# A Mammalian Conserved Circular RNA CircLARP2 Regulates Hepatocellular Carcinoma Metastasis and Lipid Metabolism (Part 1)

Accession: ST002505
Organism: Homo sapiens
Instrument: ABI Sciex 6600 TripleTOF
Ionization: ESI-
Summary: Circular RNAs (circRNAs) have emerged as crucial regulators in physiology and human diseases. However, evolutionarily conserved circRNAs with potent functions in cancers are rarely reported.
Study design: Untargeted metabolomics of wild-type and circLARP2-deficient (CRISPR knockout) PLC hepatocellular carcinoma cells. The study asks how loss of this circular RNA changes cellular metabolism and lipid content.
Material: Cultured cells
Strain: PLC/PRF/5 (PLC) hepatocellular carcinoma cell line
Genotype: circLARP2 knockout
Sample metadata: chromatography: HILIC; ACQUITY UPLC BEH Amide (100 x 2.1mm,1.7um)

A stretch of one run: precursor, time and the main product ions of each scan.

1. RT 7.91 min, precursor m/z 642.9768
606.8787 11
430.9764 7
430.8860 7
430.8627 11
392.9218 11
384.9797 7
329.0097 11
323.0222 7
312.9498 100
290.9684 19
238.9014 7
184.9879 11
78.9628 7

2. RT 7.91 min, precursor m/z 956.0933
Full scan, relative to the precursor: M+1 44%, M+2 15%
956.0813 100
834.0276 3
805.0264 3
744.8312 3
664.8632 5
650.0662 3
626.9000 3
611.0501 5
384.9880 5
329.0250 3
323.0247 3
312.9647 5
312.9473 5

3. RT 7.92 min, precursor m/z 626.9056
620.0513 24
620.0198 12
576.9986 18
414.8959 100
404.0007 12
402.9931 56
384.9770 12
329.0352 12
329.0199 12
323.0273 12
312.9448 37
305.0165 6
300.0552 12
290.9852 12
290.9684 29
158.9249 6
111.0223 18
96.9745 6

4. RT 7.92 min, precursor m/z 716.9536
716.9457 21
620.0444 7
426.0404 7
426.0143 26
425.0838 7
402.9903 78
393.9279 7
392.9079 100
290.9588 7

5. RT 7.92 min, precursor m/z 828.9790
828.9670 20
505.9316 7
504.9428 60
482.0946 14
426.0230 7
426.0114 7
406.9688 7
406.9490 7
402.9931 100
392.9135 20

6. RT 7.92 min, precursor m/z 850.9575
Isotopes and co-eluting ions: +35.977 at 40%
850.9696 100
828.9750 6
752.9562 6
606.9203 11
606.8961 17
527.9615 6
527.9421 6
526.9224 29
508.8974 11
504.9491 23
504.9207 11
504.0654 6
426.0230 6
403.9866 6
402.9846 35
400.9985 6
384.9742 6
184.9879 11

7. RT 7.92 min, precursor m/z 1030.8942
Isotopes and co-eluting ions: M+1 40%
1030.9083 100
850.9532 5
740.9095 5
739.9727 10
738.9182 19
738.8914 5
706.8606 19
704.6209 5
604.0367 5
504.9365 5
403.0044 15
402.9818 5

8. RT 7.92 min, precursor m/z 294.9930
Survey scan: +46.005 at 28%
225.8642 7
224.1106 7
199.0038 7
155.0149 7
155.0009 7
111.0104 100
78.9627 7
67.0208 11
43.0037 7

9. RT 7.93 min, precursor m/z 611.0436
611.0463 68
535.0199 34
435.0170 69
402.9872 69
323.0296 100
319.0291 51
306.0725 34
290.9850 34
290.9611 86
272.9467 17
272.0931 17
254.9918 51
254.9761 17
231.0420 17
210.9931 34
197.0462 17
158.9266 34
96.9703 34

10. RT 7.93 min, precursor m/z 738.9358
640.9375 13
611.0533 13
535.0231 13
526.9125 63
494.8580 38
494.8298 13
426.0286 38
424.9793 13
414.9014 63
404.9840 13
402.9985 100
392.9133 51
323.0246 25
319.0342 25
312.9422 13
305.0115 13
290.9634 13
168.9884 13

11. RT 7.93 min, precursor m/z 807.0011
482.9586 6
402.9929 100

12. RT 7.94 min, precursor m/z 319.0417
221.0625 4
134.0285 4
111.0089 22
101.0259 6
96.9675 100
87.0066 6
85.0322 4
78.9590 41
